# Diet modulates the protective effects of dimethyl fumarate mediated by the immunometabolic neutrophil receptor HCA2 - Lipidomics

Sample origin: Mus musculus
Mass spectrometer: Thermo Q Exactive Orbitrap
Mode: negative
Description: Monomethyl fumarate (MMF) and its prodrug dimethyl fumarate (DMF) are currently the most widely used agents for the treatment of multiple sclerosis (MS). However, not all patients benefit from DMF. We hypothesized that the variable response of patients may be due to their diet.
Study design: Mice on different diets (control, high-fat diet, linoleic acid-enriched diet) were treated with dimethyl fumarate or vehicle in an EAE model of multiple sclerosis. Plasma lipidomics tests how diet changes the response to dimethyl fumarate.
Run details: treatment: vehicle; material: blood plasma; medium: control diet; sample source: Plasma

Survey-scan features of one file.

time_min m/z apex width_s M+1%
11.83 915.572 1.7e5 45 72
11.83 2008.151 1.4e5 20 100
11.83 1000.592 1.3e5 20 -
11.83 1052.545 1.2e5 36 -
11.83 1075.593 8.4e4 28 -
11.83 2076.143 8.0e4 25 119
11.83 1658.192 7.1e4 19 -
11.83 1660.187 6.4e4 17 -
11.83 1090.545 6.4e4 32 -
11.83 942.591 6.1e4 17 -
11.88 834.606 3.5e5 23 54
11.88 1046.496 2.1e5 13 62
11.88 909.641 1.6e5 22 -
11.88 852.578 1.4e5 26 -
11.88 1009.578 1.1e5 28 71
11.88 1982.139 8.5e4 33 -
11.88 1998.124 6.5e4 15 -
11.93 1196.548 4.6e5 33 62
11.93 878.555 2.1e5 15 -
11.93 1576.192 1.8e5 15 78
11.93 1050.542 1.7e5 31 -
11.93 906.586 1.6e5 15 -
11.93 1713.183 1.5e5 26 52
11.93 1602.207 1.5e5 18 116
11.93 946.544 1.3e5 9 -
11.93 974.574 1.2e5 15 -
11.93 1118.529 1.2e5 33 76
11.93 1077.562 1.1e5 33 -
11.93 1849.161 8.9e4 28 -
11.93 1781.161 8.8e4 14 -
11.93 840.660 7.1e4 12 -
11.93 1930.137 5.8e4 24 -
11.98 1264.534 2.7e5 36 62
11.98 832.570 2.6e5 14 64
11.98 836.583 2.4e5 20 55
11.98 900.555 2.0e5 17 59
11.98 968.543 1.7e5 17 52
11.98 908.642 1.5e5 23 -
11.98 1332.523 1.4e5 36 69
11.98 1036.533 1.1e5 17 64
11.98 1672.204 1.0e5 17 -
11.98 1400.511 9.9e4 22 -
11.98 1186.518 9.1e4 28 81
11.98 1884.184 8.4e4 11 -
11.98 1145.553 8.3e4 29 -
11.98 1104.522 8.1e4 16 -
11.98 2078.140 8.0e4 22 -
11.98 1808.175 7.4e4 20 64
11.98 1213.539 7.1e4 19 -
11.98 2011.153 6.9e4 24 -
11.98 1254.504 6.6e4 19 -
11.98 1876.165 5.6e4 24 -
11.98 1322.489 5.4e4 19 -
11.98 917.649 5.0e4 14 -
11.98 2146.115 5.0e4 11 -
11.98 2022.152 4.8e4 14 -
12.04 752.563 4.3e5 14 55
12.04 808.588 3.8e5 16 52
12.04 815.633 1.4e5 14 -
12.04 1534.864 1.1e5 14 92
12.04 1680.225 1.0e5 14 98
12.04 1748.210 7.8e4 11 108
12.04 1816.197 7.2e4 11 109
12.04 820.555 6.8e4 13 -
12.04 1346.540 5.0e4 22 -
12.08 1004.586 5.3e5 19 57
12.08 858.586 4.5e5 19 61
12.08 926.573 4.2e5 22 57
12.08 1072.574 3.5e5 19 53
12.08 994.558 3.1e5 22 61
12.08 1062.543 2.5e5 19 56
12.08 1140.563 2.1e5 19 53
12.08 1130.531 2.0e5 22 51
12.08 1208.551 1.6e5 16 51
12.08 1198.519 1.2e5 16 64
12.08 674.516 1.1e5 13 -
12.08 1276.538 9.7e4 19 75
12.08 984.535 5.0e4 10 -
12.12 520.912 9.4e4 22 -
12.12 1266.505 8.1e4 19 61
12.12 1238.519 7.9e4 25 58
12.12 1344.526 7.2e4 13 -
12.12 1334.496 6.3e4 10 54
12.12 1468.500 6.2e4 19 -
12.12 740.609 5.3e4 10 -
12.12 1281.525 4.5e4 16 -
12.12 1021.579 4.2e4 13 -
12.16 792.558 4.2e5 15 46
12.16 730.543 9.5e4 15 39
12.16 772.634 8.2e4 10 -
12.16 860.544 7.7e4 10 -
12.16 656.888 6.5e4 15 -
12.16 895.630 6.2e4 15 -
12.16 1171.536 6.0e4 22 -
12.16 918.549 4.3e4 13 -
12.16 1402.480 4.1e4 10 -
12.16 1024.526 4.0e4 10 -
12.20 1116.502 3.5e5 14 -
12.20 836.546 2.6e5 11 49
12.20 889.586 2.5e5 13 50
12.20 904.535 1.4e5 11 61
12.20 972.524 1.1e5 11 -
12.20 861.544 1.1e5 11 -
12.20 588.900 9.6e4 19 -
12.20 997.517 7.6e4 11 -
12.20 884.599 7.5e4 11 81
12.20 1589.176 6.5e4 17 -
12.20 1306.506 5.9e4 22 57
12.20 952.588 5.7e4 11 76
12.20 904.497 5.4e4 11 -
12.20 452.924 4.6e4 15 -
12.20 602.916 3.9e4 11 -
12.25 1048.515 5.1e5 14 55
12.25 1184.489 2.2e5 11 -
12.25 834.523 1.5e5 11 -
12.29 738.511 3.6e5 14 48
12.29 956.678 2.7e5 14 68
12.29 854.557 1.2e5 11 -
12.29 1320.527 7.2e4 21 -
12.29 756.594 6.7e4 14 -
12.29 934.618 6.5e4 26 -
12.35 866.631 5.1e5 26 54
12.35 814.600 4.6e5 18 45
12.35 834.574 3.0e5 16 54
12.35 726.547 3.0e5 21 47
12.35 1044.577 1.3e5 24 52
12.35 870.552 9.8e4 26 61
12.35 970.554 8.9e4 21 56
12.35 1112.563 8.9e4 24 55
12.35 1038.542 6.9e4 21 -
12.35 1253.542 6.9e4 21 -
12.35 1106.529 6.4e4 21 -
12.35 1180.551 5.2e4 21 -
12.35 929.588 4.9e4 18 -
12.39 343.995 6.4e5 95 13
12.39 954.510 5.2e5 16 52
12.39 2280.494 4.9e5 13 135
12.39 293.176 4.7e5 16 22
12.39 908.603 4.6e5 21 57
12.39 764.528 4.5e5 13 49
12.39 982.694 4.4e5 13 63
12.39 1684.855 4.3e5 16 104
12.39 870.670 4.1e5 10 -
12.39 780.595 3.9e5 16 49
12.39 1582.874 3.7e5 10 184
12.39 1617.370 3.3e5 16 78
12.39 1915.690 3.2e5 10 -
12.39 824.666 2.9e5 13 -
12.39 1022.499 2.5e5 16 58
12.39 1984.180 2.5e5 10 -
12.39 1162.756 2.5e5 10 112
12.39 976.591 2.4e5 21 51
12.39 1522.903 2.4e5 13 96
12.39 1916.185 2.4e5 10 -
12.39 1562.897 2.3e5 16 97
12.39 325.185 2.2e5 16 -
12.39 2348.480 2.2e5 16 148
12.39 1950.187 2.0e5 10 -
12.39 2417.467 1.7e5 16 75
12.39 1550.151 1.7e5 13 80
12.39 370.225 1.6e5 13 -
12.39 2276.495 1.5e5 13 114
12.39 370.476 1.5e5 13 -
12.39 835.526 1.5e5 16 -
12.39 1882.698 1.4e5 10 -
12.39 1503.884 1.4e5 10 -
12.39 315.042 1.3e5 51 -
12.39 1090.485 1.3e5 16 43
12.39 311.169 1.3e5 27 -
12.39 339.201 1.2e5 30 -
12.39 808.507 1.2e5 16 -
12.39 1752.844 1.2e5 18 84
12.39 756.558 1.2e5 16 -
12.39 1630.884 1.1e5 16 80
12.39 2318.507 1.1e5 13 193
12.39 1481.146 1.1e5 13 -
12.39 1650.862 1.1e5 10 162
12.39 898.922 1.1e5 18 83
12.39 860.640 1.1e5 10 -
12.39 1265.238 1.1e5 13 -
12.39 902.567 1.0e5 19 53
12.39 1685.354 9.9e4 10 -
12.39 861.599 9.9e4 21 -
12.39 762.948 9.6e4 10 -
12.39 1050.680 9.6e4 13 -
12.39 1619.147 9.3e4 13 -
12.39 2485.461 8.5e4 13 -
12.39 1399.873 8.5e4 13 -
12.39 2267.487 8.3e4 16 110
12.39 2292.489 7.9e4 16 125
12.39 1780.199 7.5e4 13 84
12.39 896.640 6.7e4 29 -
12.39 864.927 6.7e4 16 -
12.39 353.201 6.5e4 13 -
12.39 2344.471 6.4e4 13 -
12.39 1298.725 6.3e4 13 113
12.39 1606.833 6.3e4 15 -
12.39 311.202 6.3e4 30 -
12.39 1565.862 6.2e4 21 -
12.39 1158.472 6.1e4 16 -
12.39 876.494 5.9e4 13 -
12.46 780.558 5.3e5 13 43
12.46 950.615 5.3e5 18 53
12.46 1048.574 5.0e5 24 56
12.46 1116.561 3.0e5 24 56
12.46 822.605 2.9e5 16 40
12.46 1018.603 2.4e5 21 70
12.46 848.584 1.5e5 10 -
12.46 378.154 1.3e5 37 -
12.46 932.916 1.0e5 18 99
12.46 1712.214 8.5e4 18 102
12.46 1154.579 8.1e4 24 82
12.46 877.584 7.0e4 18 -
12.46 966.914 5.8e4 15 135
12.46 459.328 4.7e4 45 -
12.46 1000.904 4.4e4 16 -
12.51 1464.899 4.4e5 12 86
12.51 1184.549 1.8e5 26 60
12.51 1086.590 1.5e5 21 58
12.51 1252.536 9.7e4 26 -
12.51 1222.565 5.6e4 37 -
12.51 1130.581 5.1e4 18 -
12.56 702.547 1.6e5 28 43
12.56 725.561 1.2e5 11 -
12.60 897.635 6.9e5 18 55
12.60 769.625 5.8e5 18 56
12.60 965.623 4.4e5 14 53
12.60 892.647 3.9e5 18 53
12.60 1033.611 2.7e5 14 48
12.60 810.605 2.3e5 34 52
12.60 1101.597 1.6e5 14 -
12.60 1169.585 1.0e5 11 -
12.60 862.601 6.1e4 27 -
12.64 906.626 6.1e5 15 58
12.64 1277.813 2.9e5 12 74
12.64 714.511 2.3e5 15 50
12.64 1536.881 1.7e5 12 76
12.64 1496.885 9.9e4 12 111
12.64 1604.873 9.2e4 12 -
12.64 1632.961 8.2e4 12 98
12.69 1455.379 6.1e5 13 -
12.69 610.543 4.9e5 13 -
12.69 908.640 4.3e5 41 -
12.69 1523.367 3.3e5 9 55
12.69 564.538 3.2e5 13 -
12.69 1658.841 3.1e5 15 108
12.69 2217.464 2.8e5 13 -
12.69 1557.361 2.8e5 9 52
12.69 1557.861 2.1e5 9 -
12.69 1146.531 2.0e5 13 49
12.69 1591.361 1.5e5 24 -
12.69 974.613 9.5e4 12 -
12.69 654.497 8.5e4 9 -
12.69 2255.480 6.2e4 12 -
12.75 743.609 6.5e5 16 45
12.75 1010.556 5.5e5 16 58
12.75 871.622 5.2e5 28 55
12.75 1078.544 3.6e5 16 57
12.75 939.605 2.8e5 13 -
12.75 884.599 2.4e5 16 48
12.75 756.593 2.4e5 19 47
12.75 1438.882 2.2e5 13 93
12.75 740.527 2.0e5 13 -
12.75 1007.596 1.8e5 16 -
12.75 820.612 1.7e5 16 51
12.75 1214.522 1.4e5 13 -
12.75 958.696 1.3e5 13 -
12.75 952.590 1.2e5 13 -
12.75 2310.461 1.0e5 18 180
12.75 1075.581 1.0e5 13 -
12.75 1506.908 8.8e4 21 -
12.81 794.534 6.3e5 13 47
12.81 1662.185 4.2e5 16 85
12.81 756.556 4.1e5 16 -
12.81 1730.171 3.4e5 13 89
12.81 956.524 3.0e5 9 -
12.81 2242.474 2.6e5 16 123
12.81 862.520 2.0e5 13 -
12.81 1798.159 1.8e5 13 -
12.81 362.167 1.2e5 41 -
12.81 1144.244 1.2e5 16 -
12.81 1659.226 1.1e5 13 92
12.81 899.637 8.3e4 21 -
12.81 760.588 7.5e4 18 -
12.86 1594.199 4.6e5 19 96
12.86 794.572 4.3e5 13 52
12.86 1540.168 3.9e5 16 103
12.86 888.535 3.4e5 13 61
12.86 958.557 2.5e5 29 59
12.86 1608.151 2.4e5 13 -
12.86 1486.902 2.4e5 12 96
12.86 832.676 1.7e5 19 -
12.86 1678.163 1.5e5 15 90
12.86 1605.227 1.5e5 13 -
12.86 1611.182 1.4e5 15 63
12.86 1632.214 1.4e5 12 120
12.86 1685.242 1.2e5 19 91
12.86 1746.150 1.2e5 15 129
12.86 1882.128 1.0e5 19 -
12.86 1673.208 9.7e4 13 -
12.86 1753.229 9.1e4 28 -
12.86 1815.151 8.4e4 19 -
12.86 1905.181 7.7e4 29 -
12.86 1727.215 7.4e4 13 115
12.86 1054.565 6.3e4 36 -
12.86 609.342 6.0e4 25 -
12.91 971.664 5.9e5 15 71
12.91 822.582 5.6e5 23 59
12.91 1824.175 5.6e5 23 105
12.91 847.626 5.1e5 19 36
12.91 890.570 3.5e5 26 50
12.91 849.595 2.8e5 23 54
12.91 2498.847 2.6e5 12 134
12.91 2430.866 2.2e5 12 169
12.91 2543.782 2.1e5 12 111
12.91 876.635 2.0e5 19 58
12.91 2475.806 1.9e5 12 152
12.91 2407.813 1.8e5 12 150
12.91 1617.253 1.7e5 15 99
12.91 846.567 1.5e5 19 -
12.91 773.536 1.5e5 15 -
12.91 962.570 1.2e5 19 -
12.91 1098.542 1.1e5 22 -
12.91 894.624 1.1e5 28 -
12.91 840.575 1.1e5 19 -
12.91 2679.763 9.8e4 12 135
12.91 1725.280 8.6e4 12 -
12.91 1635.244 8.6e4 12 -
12.91 1796.219 8.2e4 26 -
12.91 1773.186 7.5e4 16 97
12.91 1199.590 7.4e4 15 -
12.91 1705.196 7.4e4 15 100
12.91 1963.161 7.2e4 26 -
12.96 1666.323 6.6e5 12 106
12.96 1847.229 5.9e5 19 110
12.96 870.624 5.5e5 19 -
12.96 1734.308 4.6e5 12 101
12.96 869.677 4.4e5 19 42
12.96 1915.216 4.4e5 16 94
12.96 914.614 4.0e5 23 58
12.96 1892.161 3.4e5 23 104
12.96 836.582 3.3e5 19 52
12.96 2635.827 2.9e5 12 83
12.96 1802.297 2.7e5 16 106
12.96 937.664 2.6e5 19 48
12.96 2566.837 2.6e5 12 142
12.96 845.632 2.4e5 16 -
12.96 2522.913 2.0e5 12 105
12.96 913.622 2.0e5 19 -
12.96 1939.275 1.7e5 13 -
12.96 917.587 1.6e5 26 -
12.96 2771.792 1.5e5 16 70
12.96 886.600 1.4e5 13 73
12.96 1701.220 1.4e5 23 115
12.96 1237.817 1.2e5 12 -
12.96 2611.769 1.2e5 12 -
12.96 1769.207 1.1e5 23 151
12.96 1131.603 1.1e5 19 -
12.96 2840.783 1.0e5 12 -
12.96 1862.254 9.6e4 13 -
12.96 1837.189 9.4e4 29 123
12.96 1930.240 9.3e4 16 -
12.96 1865.220 8.0e4 12 -
12.96 2747.756 7.9e4 19 101
12.96 985.618 7.2e4 13 -
13.02 982.602 2.4e5 29 66
13.02 788.563 2.3e5 13 -
13.02 1983.203 2.3e5 22 112
13.02 1050.590 2.2e5 32 80
13.02 1960.145 2.1e5 26 112
13.02 1026.544 1.9e5 29 62
13.02 2051.188 1.8e5 16 91
13.02 981.607 1.7e5 19 -
13.02 1870.286 1.6e5 16 108
13.02 872.650 1.5e5 25 -
13.02 1906.189 1.5e5 16 65
13.02 1073.637 1.3e5 19 60
13.02 1030.556 1.3e5 26 -
13.02 2702.803 1.3e5 12 157
13.02 985.573 1.2e5 37 -
13.02 855.730 1.2e5 16 -
13.02 1008.625 9.2e4 30 -
13.02 899.688 9.0e4 12 -
13.02 1974.177 8.6e4 16 97
13.02 2096.121 7.8e4 19 97
13.02 1053.606 7.8e4 13 -
13.07 1127.611 6.7e5 22 60
13.07 1172.546 6.3e5 32 52
13.07 1195.600 4.0e5 19 61
13.07 1263.586 2.6e5 22 68
13.07 909.645 2.0e5 41 33
13.07 1118.575 2.0e5 32 56
13.07 1186.564 1.7e5 28 60
13.07 1094.527 1.6e5 32 61
13.07 1331.574 1.5e5 19 76
13.07 1049.593 1.4e5 22 -
13.07 1053.560 1.2e5 37 -
13.07 2028.133 1.1e5 22 121
13.07 1121.547 9.7e4 37 -
13.07 786.603 9.7e4 19 54
